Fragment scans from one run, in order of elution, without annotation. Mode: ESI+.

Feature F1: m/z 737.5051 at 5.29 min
737.504, 9999
184.051, 130
437.188, 59
133.059, 58

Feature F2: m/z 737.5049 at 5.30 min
737.505, 9999
437.188, 118
184.051, 73
735.460, 50

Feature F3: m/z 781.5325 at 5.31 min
781.533, 9999
483.304, 209
481.290, 171
321.229, 136
465.292, 114
484.314, 72
184.050, 71
779.473, 57
482.299, 53

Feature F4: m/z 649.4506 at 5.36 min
649.451, 9999
207.079, 1250
337.225, 1009
184.051, 894
177.101, 214
208.083, 184
319.211, 146
338.224, 146
371.199, 121
195.116, 111
647.382, 108
353.195, 102
647.448, 102
149.067, 79
185.055, 68
299.186, 64
331.177, 62
335.178, 61
195.078, 54
646.425, 53

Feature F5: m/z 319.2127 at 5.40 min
319.211, 9999
95.052, 1175
317.187, 864
121.069, 856
155.057, 654
253.183, 638
109.066, 584
133.073, 521
105.037, 498

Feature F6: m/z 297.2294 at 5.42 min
183.115, 9999
169.134, 3161
95.051, 3000
153.101, 2480
109.069, 1669
135.089, 1631
81.033, 1548
93.036, 1361
251.220, 1306
107.053, 1084
184.119, 1010
121.071, 750
83.049, 672
97.031, 663
79.017, 630
67.015, 558
113.029, 545
233.209, 511
111.048, 440
96.056, 407
91.020, 385
261.207, 374
135.053, 349
83.013, 308

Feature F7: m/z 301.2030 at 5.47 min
133.072, 9999
131.056, 3574
159.092, 3444
173.109, 3183
117.039, 2695
143.058, 1279
134.075, 1180
105.037, 1019
147.090, 972
185.109, 970
129.041, 868
109.070, 841
157.075, 781
199.129, 649
118.045, 644
255.196, 548
171.092, 529
145.074, 523
91.019, 509
160.095, 509
211.127, 498
135.088, 452
123.087, 413
115.024, 405
144.062, 400
253.177, 386
197.108, 378
241.144, 353

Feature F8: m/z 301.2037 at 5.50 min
133.073, 9999
131.057, 3464
173.109, 3271
159.091, 3220
117.039, 2066
185.109, 1345
147.092, 974
109.068, 959
145.074, 945
105.038, 853
134.076, 782
143.056, 722
91.020, 623
132.061, 526
199.125, 509
255.195, 506
95.051, 494
157.076, 426
223.131, 414
174.112, 402
119.054, 368
129.041, 368
160.095, 366
171.094, 322
253.176, 317
195.095, 308

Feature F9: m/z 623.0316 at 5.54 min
623.032, 9999
540.003, 9694
477.985, 3608
558.015, 3117
393.963, 2548
475.990, 2026
455.982, 1914
413.970, 1448
415.967, 1114
331.943, 1082
541.006, 1039
351.950, 974
289.929, 798
457.980, 612
353.945, 539
291.925, 475
329.947, 470
269.923, 469
290.914, 416
373.956, 409
395.959, 397
287.932, 388
311.935, 386
125.962, 366

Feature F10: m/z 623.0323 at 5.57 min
623.032, 9999
540.004, 8938
477.986, 2959
558.014, 2822
475.988, 2115
393.963, 1828
455.983, 1697
415.966, 1240
331.943, 1227
413.970, 1211
541.007, 936
351.951, 789
289.929, 634
329.945, 521
457.977, 513
290.914, 511
353.945, 508
478.981, 489
287.933, 391
291.926, 382
333.940, 376
395.960, 367

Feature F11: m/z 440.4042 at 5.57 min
340.310, 9999
283.249, 6884
440.404, 5312
341.313, 3008
102.058, 1529
284.252, 1341
300.275, 1241
187.126, 959
119.055, 901
161.108, 876
189.140, 711
422.341, 695
133.072, 668
95.051, 663
145.074, 569
81.032, 560
185.110, 550
105.039, 543
107.053, 534
147.089, 530
163.124, 530
423.318, 518
123.087, 514
109.068, 504
157.074, 500
199.125, 466
121.071, 433
149.106, 429

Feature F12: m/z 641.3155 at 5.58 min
641.314, 9999
541.260, 7436
441.205, 4113
542.266, 1976
639.249, 1060
442.210, 1019
341.148, 1008
184.051, 456
543.265, 440
579.225, 399
638.438, 350
639.386, 348
552.239, 339
299.185, 331
535.243, 318
275.260, 265
580.226, 256
293.196, 247
313.164, 239
553.246, 239
342.152, 237

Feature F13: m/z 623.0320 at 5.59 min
623.032, 9999
540.004, 8997
477.985, 3175
558.015, 3024
475.989, 2074
455.983, 1930
393.962, 1836
415.967, 1316
413.971, 1260
331.942, 1231
541.006, 923
351.949, 893
289.929, 699
457.979, 612
269.922, 468
290.914, 456
373.957, 438
478.981, 398
353.948, 391
287.932, 364
329.948, 361

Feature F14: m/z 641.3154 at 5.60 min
641.315, 9999
541.260, 6825
441.206, 3752
542.262, 1821
552.232, 999
341.147, 947
442.206, 698
639.247, 662
517.222, 475
543.265, 467
579.221, 359
580.229, 340
622.246, 312
184.056, 305
299.193, 305
553.238, 301
323.134, 299
293.196, 287
621.233, 287
443.214, 281
638.466, 277
537.248, 268
639.379, 241
107.055, 227
317.203, 227
638.407, 219
536.243, 217
173.111, 213

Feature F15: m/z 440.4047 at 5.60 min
340.311, 9999
283.249, 8153
440.403, 5258
341.315, 2185
300.277, 1645
145.074, 1601
95.052, 1526
284.252, 1500
159.091, 1373
109.069, 1332
123.087, 1238
135.088, 1227
161.108, 1227
133.072, 1167
119.055, 1152
121.071, 1141
173.110, 1092
163.124, 1006
107.054, 995
147.091, 973
173.071, 961
201.141, 861
149.105, 823
423.322, 804
187.130, 797
149.069, 793
131.058, 733
102.058, 677

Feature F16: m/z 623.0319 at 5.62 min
623.033, 9999
540.004, 9475
477.985, 3640
558.016, 3002
475.990, 2185
393.962, 2163
455.981, 1923
413.970, 1349
415.965, 1210
541.008, 1171
331.943, 1169
351.950, 840
289.930, 687
457.978, 658
373.954, 491
478.983, 476
269.923, 452
290.916, 434
333.938, 428
287.934, 405
559.017, 401
353.947, 396
329.947, 392
291.926, 390
311.935, 379

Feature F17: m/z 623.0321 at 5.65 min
623.032, 9999
540.004, 8772
477.985, 3593
558.014, 2873
393.964, 2253
455.981, 1930
475.990, 1885
413.971, 1432
331.943, 1203
415.965, 1201
541.007, 947
289.929, 703
351.950, 666
457.979, 628
269.923, 533
333.938, 529
329.946, 420
353.944, 418
395.958, 417
125.962, 407
147.017, 400
373.956, 399
287.933, 393
290.914, 388
311.934, 368
478.982, 368

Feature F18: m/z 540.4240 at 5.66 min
340.311, 9999
283.249, 3938
540.422, 2247
341.313, 1976
123.088, 1410
102.058, 707
366.327, 640
284.248, 623
499.332, 619
184.051, 455
538.386, 429
537.340, 422
453.295, 341
93.037, 318
145.074, 318
300.275, 318
249.089, 315
159.090, 305

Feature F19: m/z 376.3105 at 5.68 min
376.310, 9999
374.329, 1061
123.085, 853
311.284, 492
133.063, 485

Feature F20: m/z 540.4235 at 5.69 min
340.311, 9999
283.251, 3542
341.314, 3137
540.420, 2766
123.087, 2062
497.275, 1514
439.275, 1254
284.249, 1031
499.335, 976
366.326, 798
537.360, 727
145.074, 684
500.345, 646
300.275, 580
102.061, 575
95.050, 548
440.277, 543
537.313, 532
301.162, 499
284.285, 483
481.360, 483
195.075, 472
137.031, 461
137.104, 461
441.210, 456
151.052, 445
109.067, 439
183.091, 434

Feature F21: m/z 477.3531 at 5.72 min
307.097, 9999
251.031, 9623
363.164, 8705
371.214, 3012
133.073, 1918
145.074, 1863
308.098, 1742
109.070, 1664
364.163, 1664
159.091, 1621
252.036, 1463
147.090, 1373
137.031, 1361
157.076, 1186
414.337, 1180
183.096, 1119
326.206, 1113
95.052, 1022
161.106, 1016
475.295, 986
107.054, 974
475.334, 962
413.327, 956
109.033, 944
105.037, 937
135.089, 937
123.088, 931
131.057, 914

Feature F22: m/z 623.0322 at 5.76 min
623.032, 9999
540.004, 8637
477.984, 3286
427.351, 2887
558.015, 2779
393.963, 2340
475.990, 1960
455.982, 1955
381.343, 1546
399.354, 1512
413.970, 1240
415.965, 1221
409.339, 1180
541.007, 1086
620.443, 968
331.944, 863
351.949, 808
619.438, 711
289.929, 661
445.364, 559
428.355, 549
457.979, 519
353.945, 499
395.959, 462
291.925, 428
621.443, 400
287.934, 399
373.956, 396

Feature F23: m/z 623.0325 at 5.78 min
623.032, 9999
540.004, 9422
477.986, 4010
558.016, 2795
393.963, 2218
475.990, 2076
427.351, 1952
455.983, 1605
413.970, 1387
381.344, 1251
415.967, 1237
399.355, 1189
331.943, 1123
541.005, 1047
409.340, 859
351.951, 835
289.931, 670
457.980, 633
269.923, 454
353.947, 444
373.957, 416
395.959, 410
287.932, 398
290.913, 398
559.020, 398

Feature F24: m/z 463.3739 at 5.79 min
299.049, 9999
225.025, 9252
223.045, 5156
281.036, 3662
300.050, 2929
461.314, 2741
381.343, 2734
227.019, 2539
151.014, 2082
159.091, 1936
301.045, 1806
81.033, 1725
207.011, 1587
145.075, 1350
161.109, 1294
123.083, 1285
355.059, 1269
283.023, 1252
284.994, 1221
121.072, 1212
163.089, 1172
173.112, 1163
149.019, 1155
226.031, 1106
93.036, 1099
185.111, 1025
356.060, 1009
133.069, 984

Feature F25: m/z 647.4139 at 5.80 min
647.413, 9999
184.050, 2900
585.417, 1841
586.419, 1203
645.430, 940
645.403, 809
317.196, 485
201.143, 363
247.109, 360
255.196, 300
629.404, 300
333.190, 295
159.093, 287
187.089, 287
547.356, 282
211.126, 279
173.109, 277
135.087, 274
315.182, 269
155.080, 264
353.158, 264
644.363, 261
253.179, 251
275.185, 251
335.208, 248
347.244, 243
349.192, 240
149.069, 238

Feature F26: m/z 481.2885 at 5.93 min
481.288, 9999
355.215, 4665
356.218, 1016
479.312, 301
373.227, 254

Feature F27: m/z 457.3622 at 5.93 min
315.220, 9999
149.106, 8051
163.124, 4985
411.353, 4333
189.141, 3496
121.071, 3469
191.085, 3337
203.160, 3203
135.087, 3161
191.157, 2946
147.090, 2780
133.073, 2512
245.138, 2457
107.054, 2353
161.108, 2179
95.051, 2130
123.086, 2003
109.070, 1943
219.190, 1864
177.139, 1839
93.034, 1697
412.359, 1697
199.126, 1649
159.091, 1637
175.125, 1637
179.120, 1561
187.126, 1537
316.223, 1338

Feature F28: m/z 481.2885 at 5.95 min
481.288, 9999
355.215, 5512
356.217, 1085
479.345, 371
479.311, 278
373.226, 259
357.225, 166

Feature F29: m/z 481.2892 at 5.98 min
481.288, 9999
355.215, 5263
356.218, 1310
479.341, 330
479.311, 266
168.040, 247
373.228, 166

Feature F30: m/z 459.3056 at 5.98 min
457.345, 9999
149.106, 2876
315.219, 2051
163.124, 1330
107.054, 1208
95.051, 1152
245.137, 1114
191.086, 1091
219.191, 1067
147.090, 1019
135.088, 938
150.108, 842
199.126, 834
121.071, 823
189.141, 790
203.159, 718
191.158, 671
123.088, 668
421.335, 618
119.055, 614
145.075, 568
411.352, 568
201.141, 562
177.140, 551
231.118, 549
109.070, 547
185.111, 547
456.346, 522

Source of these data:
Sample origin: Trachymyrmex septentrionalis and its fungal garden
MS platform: impact HD
Material: fungus garden
Latitude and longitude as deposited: 34.58 N, 78.45 W
Extract: dichloromethane:methanol 2:1
Dataset: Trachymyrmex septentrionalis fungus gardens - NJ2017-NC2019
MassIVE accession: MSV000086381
